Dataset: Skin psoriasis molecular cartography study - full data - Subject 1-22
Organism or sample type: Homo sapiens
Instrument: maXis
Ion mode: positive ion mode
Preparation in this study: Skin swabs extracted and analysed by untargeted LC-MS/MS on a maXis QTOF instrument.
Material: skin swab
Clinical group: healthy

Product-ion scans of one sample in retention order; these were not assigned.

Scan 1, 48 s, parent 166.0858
M/Z|Intensity
166.0872|100
120.0824|50
124.0847|10
143.9987|9
121.0832|8
162.0088|6
149.0618|5

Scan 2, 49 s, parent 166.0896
M/Z|Intensity
120.0796|100
166.0861|99
93.0676|10
102.9720|9
149.1148|6
108.0404|6
148.0380|6

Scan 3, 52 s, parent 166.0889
M/Z|Intensity
120.0797|100
166.0857|94
162.0071|30
125.9822|20
121.0815|16
120.9805|12
131.0501|10
135.0408|10
149.0235|8
138.0609|8
107.0448|7

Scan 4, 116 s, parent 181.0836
M/Z|Intensity
181.0865|100
123.0824|15
159.9690|15
157.9675|11
177.9797|11
97.9666|5

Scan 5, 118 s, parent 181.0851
M/Z|Intensity
181.0826|100
159.9731|25
119.0522|14
97.9655|12
110.0633|10
131.9718|8
158.9748|6

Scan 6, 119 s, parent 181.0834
M/Z|Intensity
181.0809|100
123.0855|18
165.0931|9
93.0968|5
177.9823|5

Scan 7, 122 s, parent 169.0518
M/Z|Intensity
169.0491|100
141.0517|33
109.0317|10
148.0213|8
126.0273|3

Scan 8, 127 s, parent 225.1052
M/Z|Intensity
225.1060|100
207.1034|21
185.0754|20
179.0650|15
159.9576|11

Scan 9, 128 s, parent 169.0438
M/Z|Intensity
141.0552|100
111.0030|60
126.0313|54
109.0652|52
163.0148|38
109.0249|36
93.0709|34
134.8516|34
121.9674|33
124.0122|33

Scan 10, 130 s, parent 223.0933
M/Z|Intensity
179.0714|100
93.0569|41

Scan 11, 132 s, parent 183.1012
M/Z|Intensity
183.0990|100
159.9669|82
97.9688|37
131.9725|35
165.0905|33
141.9590|22
113.9664|22
167.1069|18
123.0778|17
126.0508|17
99.9660|16
103.0775|15
177.0189|14
154.9934|13
166.0929|12
97.0636|5

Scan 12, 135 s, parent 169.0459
M/Z|Intensity
169.0492|100
141.0534|11
126.0275|4
151.0773|4
142.0549|4
127.0388|3
154.0252|2
151.0402|2
103.9712|1

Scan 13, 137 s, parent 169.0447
M/Z|Intensity
141.0551|100
121.0432|25
152.0003|25
123.0804|22
139.0433|21
125.0577|19
142.0576|19
113.0854|9
142.1124|4

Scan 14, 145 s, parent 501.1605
M/Z|Intensity
501.1582|100
269.1375|5
425.2152|5
123.0369|5
185.0775|4
389.0748|4
187.0819|4
377.1533|4
422.9865|4
192.0385|4
337.1293|4
436.0775|4
276.0867|4
369.1120|4
400.1395|3
453.0590|3
468.0409|3
312.9044|2
498.2713|2
317.0814|2

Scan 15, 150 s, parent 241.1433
M/Z|Intensity
209.0754|100
204.0848|83
132.1101|80
165.0971|65
195.1027|62
225.1543|20

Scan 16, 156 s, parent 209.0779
M/Z|Intensity
209.0801|100
166.9566|10
150.0610|9
186.0060|7
191.1113|7
162.0045|7

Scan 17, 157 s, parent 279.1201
M/Z|Intensity
279.1217|100
97.1007|10
111.0171|8
277.2145|7
205.1065|7
201.0403|7
149.1268|6
156.0201|6
243.1228|6
251.0794|4
218.0362|4

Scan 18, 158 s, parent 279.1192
M/Z|Intensity
279.1227|100
120.0824|49
149.0227|28
252.9362|21
187.1000|20
165.0493|17
277.0978|14
123.0783|11
189.0530|11
277.0245|9
107.0714|6
195.2045|4

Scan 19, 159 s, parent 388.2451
M/Z|Intensity
371.2260|100
388.2487|28
177.1111|18
207.1437|15
372.2263|11
89.0628|11
209.0430|11
133.0866|10
127.0744|9
354.2023|8
241.1432|8
321.9878|7
179.0390|7
213.0758|6
281.0780|6
353.0672|6
382.9289|6
205.0230|6
342.9144|5
287.1508|5
362.9282|5

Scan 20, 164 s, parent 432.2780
M/Z|Intensity
415.2538|100
432.2814|32
416.2549|21
133.0839|12
303.0950|8
89.0648|7
221.1357|7
177.1087|6
361.2151|6
397.0718|6
135.1036|5
97.0300|5
125.0929|5
178.1174|5
304.0634|5
293.0992|5
351.0086|5
267.0563|4
316.0800|4
285.1743|4

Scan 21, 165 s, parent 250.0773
M/Z|Intensity
213.0395|100
107.0519|92
232.1166|92
201.0087|91
161.0103|87
173.1268|70
248.0683|70

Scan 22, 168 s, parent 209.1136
M/Z|Intensity
209.1134|100
181.0788|18
119.0908|16
185.9933|15
99.0448|15
166.0973|11
203.0132|5

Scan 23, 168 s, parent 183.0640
M/Z|Intensity
183.0612|100
155.0692|67
123.0455|61
159.9695|18
95.0487|13
140.0418|8
125.0280|8
113.9628|6
169.0487|6
97.9687|6
178.9863|6
109.0636|6

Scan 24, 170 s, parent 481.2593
M/Z|Intensity
481.2610|100
315.1248|15
137.0581|9
297.1104|6
265.0880|6
316.1256|3
255.0497|2
221.0564|2
196.0950|2
209.1145|2
234.0870|2
236.0752|2
212.9919|2
151.0762|2
289.0923|2
94.9736|2
267.1525|2
308.0188|2
188.0155|1
275.0802|1
447.2527|1
281.1279|1
271.1027|1
181.0425|1
339.1114|1
237.0917|1
331.0858|1
147.0876|1

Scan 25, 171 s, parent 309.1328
M/Z|Intensity
309.1315|100
234.0917|19
117.0519|13
171.0120|12
95.0478|12
251.1263|12
167.0717|12
250.0801|12
173.0138|11
163.1118|11
123.0765|11
307.1080|10
206.1246|10
242.9890|8
220.0833|6
263.0444|6

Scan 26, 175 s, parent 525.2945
M/Z|Intensity
525.2952|100
267.1563|20
283.1521|14
295.0753|10
386.1576|7
164.0772|6
411.0745|6
254.1700|6
269.0838|6
344.1007|5
211.0421|5
219.0973|5
313.0879|5
465.5656|5
282.1075|4
209.1496|4
281.1377|4
465.1997|4
154.0977|4
375.2023|4
479.0978|4
297.1541|4
201.0868|3
279.1165|3
354.2167|3
221.0796|3
403.1336|3
298.3127|3

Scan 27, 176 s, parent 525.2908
M/Z|Intensity
525.2885|100
219.1020|10
281.1320|6
283.1486|3
169.0509|3
220.1015|3
313.1031|2
267.1572|2
325.1458|2
523.3440|2
343.1158|2
164.0423|2
302.1932|2
87.0424|2
186.0621|2
381.0886|2
424.0931|1
239.0878|1
184.0574|1
465.1678|1
189.0584|1
237.1105|1
264.1326|1
517.9929|1
163.0767|1
197.0704|1
239.1284|1
523.2367|1

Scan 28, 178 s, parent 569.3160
M/Z|Intensity
569.3160|100
181.0507|7
147.1394|5
307.1479|5
250.1119|5
227.0706|5
505.0446|4
237.1125|4
353.0804|4
294.1244|4
533.1395|4
531.1427|4
345.9283|4
196.0967|3
323.1425|3
370.1130|3
343.1114|3
303.0971|3
417.1608|3
566.3804|3
197.0756|3
520.1426|3
532.1347|3
251.0849|3
373.1591|3
451.1799|3
306.1577|3
421.0428|3

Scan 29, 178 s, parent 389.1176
M/Z|Intensity
389.1229|100
192.0366|71
167.0743|31
210.0559|23
211.1248|21
341.1465|20
295.1868|20
374.8027|19
360.2550|18
93.0701|17
251.0553|17
317.1081|16
249.1014|15
169.0530|14
229.0844|13
302.0821|13
337.1641|13
387.0998|13
387.1638|13
226.1311|12
348.0413|12
349.1342|12
337.1007|11
347.0443|7
125.1092|6
160.1767|6
381.0915|6

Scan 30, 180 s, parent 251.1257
M/Z|Intensity
251.1247|100
237.0979|18
207.1344|17
203.1897|14
172.9606|13
186.1324|13
157.0972|13
175.1379|12
159.0226|12
221.0529|10
233.1192|6
88.0308|5

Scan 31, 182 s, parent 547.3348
M/Z|Intensity
547.3397|100
545.2030|61
177.1126|54
133.0859|44
115.9588|27
350.0418|22
353.2180|21
205.0525|20
117.0862|20
147.0724|19
239.1626|19
349.1645|17
512.3130|17
283.1876|17
267.1714|16
284.1845|16
221.1399|16
371.2307|15
481.1749|15
307.1570|15
265.1435|14
508.9830|13
89.0593|13
356.0690|12
442.1343|12
545.0026|11
366.0508|10
363.1794|10

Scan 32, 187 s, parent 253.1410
M/Z|Intensity
253.1380|100
175.1064|20
193.0810|17
95.0504|16
193.1199|15
125.0713|12
181.1286|9
97.0991|6

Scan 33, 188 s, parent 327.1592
M/Z|Intensity
137.0603|100
327.1637|54
295.1364|45
325.1992|25
187.0810|23
296.1343|21
173.0592|21
175.0809|20
203.1088|20
163.0749|19
146.1024|19
221.1351|19
289.1381|16
214.0957|16
269.1567|16
197.0507|15
151.0746|14
270.0959|14
309.2054|14
177.1077|13
253.0862|12
321.0802|12
256.1153|11
174.0643|11
283.1201|11
115.0544|10
137.0122|10
220.0836|10

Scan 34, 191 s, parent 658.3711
M/Z|Intensity
658.3716|100
277.0796|11
181.0516|11
277.1357|11
534.4911|10
347.0359|9
295.1208|8
449.1591|8
90.0536|8
327.0691|8
291.1256|8
257.1464|8
312.1078|8
279.1000|7
316.1125|7
337.0020|7
321.1260|6
359.1552|6
352.1715|6
224.0953|6
351.1763|6
409.1140|5
325.1978|5
285.1174|5
569.3031|4
655.2211|4
307.1413|4
648.8779|3

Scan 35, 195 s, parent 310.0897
M/Z|Intensity
191.0743|100
167.0689|78
97.0303|54
250.0976|52
229.0739|51
237.0168|51
308.1606|50
168.0689|50
171.1184|50
155.1066|47
245.0382|47
238.1176|46
237.0849|46
262.0148|43
257.0938|41
292.1060|41
192.0715|40
268.0632|38
98.9721|38
219.0804|35
139.1065|31
223.0679|31
203.1048|30
217.0758|30
228.0835|30
225.0464|27
263.0753|24
293.1834|24

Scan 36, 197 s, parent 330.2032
M/Z|Intensity
313.1717|100
155.1050|35
205.0549|27
227.0508|25
194.0503|24
211.0875|23
151.0371|21
263.0700|21
162.0646|20
295.1223|19
312.1765|19
279.1392|19
251.1789|18
303.0859|17
133.1060|17
227.1019|17
287.1522|17
99.0817|16
201.0073|16
189.0899|13
297.1605|13
311.1774|13
159.1810|11
287.1254|10
325.1360|9
180.0691|5
221.0647|5

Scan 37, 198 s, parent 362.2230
M/Z|Intensity
133.0855|100
89.0577|98
177.1084|86
162.0676|38
284.0998|36
155.0953|26
130.0426|25
327.2410|24
222.1488|24
225.1506|23
107.0710|23
168.0746|22
189.0879|22
152.0990|21
262.0479|20
308.2021|19
176.0889|18
237.1049|18
278.2079|18
95.0485|17
224.1639|17
163.1149|17
179.0629|16
327.1714|15
311.1045|15
160.1364|14
200.1216|14
265.0994|14

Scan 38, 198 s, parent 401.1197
M/Z|Intensity
401.1171|100
123.0432|35
331.1180|29
251.1235|20
330.1158|20
259.0641|19
217.0828|18
123.0805|17
282.0906|16
183.1038|16
349.2106|16
245.1009|15
263.0837|14
331.1664|14
371.1485|14
226.0625|14
258.0656|14
271.0891|14
194.0334|14
383.2384|14
338.1166|13
383.1401|12
301.0869|12
385.2492|12
296.1048|12
167.0652|11
174.8762|11
349.1613|11

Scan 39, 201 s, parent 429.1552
M/Z|Intensity
232.0695|100
427.2261|34
200.1724|25
369.2804|22
281.0584|21
137.0602|21
324.1432|21
249.1470|20
222.9013|18
131.0458|18
371.0351|18
267.1550|16
411.2520|15
360.2544|15
253.0356|14
282.0870|14
319.1033|13
391.1696|11
427.2820|10
425.2457|5

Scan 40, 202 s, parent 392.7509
M/Z|Intensity
177.1103|100
133.0866|71
89.0582|60
353.2130|34
283.1748|22
372.2256|22
209.0924|20
167.0672|20
195.0724|17
181.0428|16
197.0493|16
137.0575|16
375.2159|15
221.1361|15
151.0444|15
119.0447|14
107.0860|14
149.0171|14
196.0701|14
234.0118|13
241.0593|13
354.2242|12
373.1833|12
211.0891|12
361.1713|11
227.1683|11
167.0280|11
207.0743|11

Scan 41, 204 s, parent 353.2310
M/Z|Intensity
353.2328|100
351.2114|23
335.2199|17
351.1729|16
150.0632|13
337.2170|12
307.1865|10
107.0453|8
187.0098|8
283.0127|7
295.1443|7
247.0764|7
307.0781|7
337.2415|6
321.1785|6
335.1769|6
103.0784|6
231.0754|5
293.1339|5
351.1292|5
315.0545|5
289.1460|4
350.7789|3

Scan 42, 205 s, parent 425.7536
M/Z|Intensity
133.0853|100
89.0585|66
177.1125|38
327.1991|23
144.0775|23
156.0744|20
334.1156|18
424.1829|18
135.0792|16
415.2488|16
373.2156|16
377.1555|16
178.1226|16
243.0600|15
254.1424|14
349.1788|14
134.0866|13
151.0998|13
175.0961|13
235.0817|13
234.0753|12
273.0855|12
299.1258|12
233.0675|12
253.1002|12
424.2466|11
180.0762|11
239.1369|11

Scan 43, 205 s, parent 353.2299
M/Z|Intensity
353.2302|100
301.1488|14
275.2637|14
181.0498|13
317.1743|13
263.1561|13
285.0559|13
351.2113|12
199.1329|11
99.0376|11
335.2211|10
93.0673|9
214.9947|9
249.0802|9
317.0502|9
319.1545|9
257.0734|8
333.1574|8
159.0143|8
351.1688|8
230.1421|7
292.1841|7
221.0799|6
251.1280|6
295.1546|6

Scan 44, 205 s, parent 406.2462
M/Z|Intensity
133.0868|100
177.1097|96
175.0962|39
233.0787|36
265.1700|27
389.1929|25
221.1310|21
89.0569|20
293.0792|18
207.1026|17
387.1481|17
146.0543|17
284.1603|17
320.2014|16
178.1133|16
221.0796|16
182.9995|15
244.1374|15
221.0049|15
179.1155|15
339.0214|15
386.2158|15
328.1513|14
156.0589|14
203.1253|14
373.1688|14
218.8882|13
240.0707|12

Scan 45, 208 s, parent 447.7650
M/Z|Intensity
133.0895|100
89.0574|55
177.1074|31
146.1021|20
232.1390|20
297.1688|19
433.2370|18
155.1065|18
185.1040|18
284.1378|17
99.1161|15
210.1231|14
288.0736|14
321.1295|14
177.0836|13
223.1321|12
439.7488|12
265.1923|12
419.2268|12
152.0546|11
285.1831|11
233.0699|11
329.0923|11
431.1868|11
389.1826|10
400.1364|10
221.1420|9
304.1136|9

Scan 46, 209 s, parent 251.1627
M/Z|Intensity
251.1624|100
245.1050|7
235.1323|6
163.1445|5
93.0631|5
167.0756|5
211.0894|5
247.0805|5
180.0798|4
89.0585|4
199.0741|3

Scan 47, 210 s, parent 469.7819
M/Z|Intensity
133.0845|100
177.1110|56
232.1282|38
89.0569|21
467.2441|20
239.1538|18
461.7606|15
166.0926|14
450.2723|12
134.0837|12
274.1772|12
468.2654|12
461.2711|11
159.0782|11
131.0675|11
294.1237|11
321.1253|10
252.9996|10
441.2700|9
219.1269|9
395.1653|9
90.0622|9
161.1152|9
371.2213|9
235.0114|9
393.2167|8
178.1199|8
207.0656|8

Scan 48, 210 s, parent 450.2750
M/Z|Intensity
133.0859|100
177.1103|89
89.0591|52
221.1359|16
360.2628|13
107.0721|10
131.0713|9
327.2086|9
283.1785|8
199.1284|7
134.0840|7
358.1613|6
87.0455|6
155.0691|6
239.1477|6
219.1223|6
397.2477|6
313.0199|6
342.2330|6
197.1163|5
117.0923|5
151.0980|5
229.0667|5
319.1972|5
123.0416|5
168.1035|5
279.1149|5
447.7268|5

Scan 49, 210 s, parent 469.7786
M/Z|Intensity
133.0860|100
177.1107|78
89.0593|38
469.7790|22
221.1371|21
461.2769|20
166.0892|17
309.1825|15
468.2696|14
461.7646|13
178.1186|12
276.1496|11
467.2696|11
210.1223|11
450.7789|11
171.0958|9
195.1264|9
135.0906|8
453.1981|8
137.0554|8
331.0045|8
267.1732|8
287.1495|8
134.0875|8
459.2899|8
230.1037|8
232.1295|8
305.1502|8

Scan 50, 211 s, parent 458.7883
M/Z|Intensity
89.0596|100
133.0852|76
177.1105|47
457.1534|41
181.0634|27
173.0198|20
233.0729|19
186.0550|18
353.2125|18
232.1240|17
307.2263|17
327.2133|16
113.0981|16
111.0726|16
190.0552|16
211.1150|16
274.0248|16
178.1139|15
239.1518|15
309.1799|15
200.9859|14
344.2288|14
372.2244|14
368.1067|14
265.1674|13
317.0490|13
246.0712|12
217.0958|11

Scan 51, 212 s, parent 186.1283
M/Z|Intensity
186.1318|100
163.1135|42
164.1177|42
181.1264|41
145.1053|41
126.9727|16
79.0213|15
169.0844|15
164.0998|12
181.2234|11
99.0632|9
93.0753|3
167.1093|3
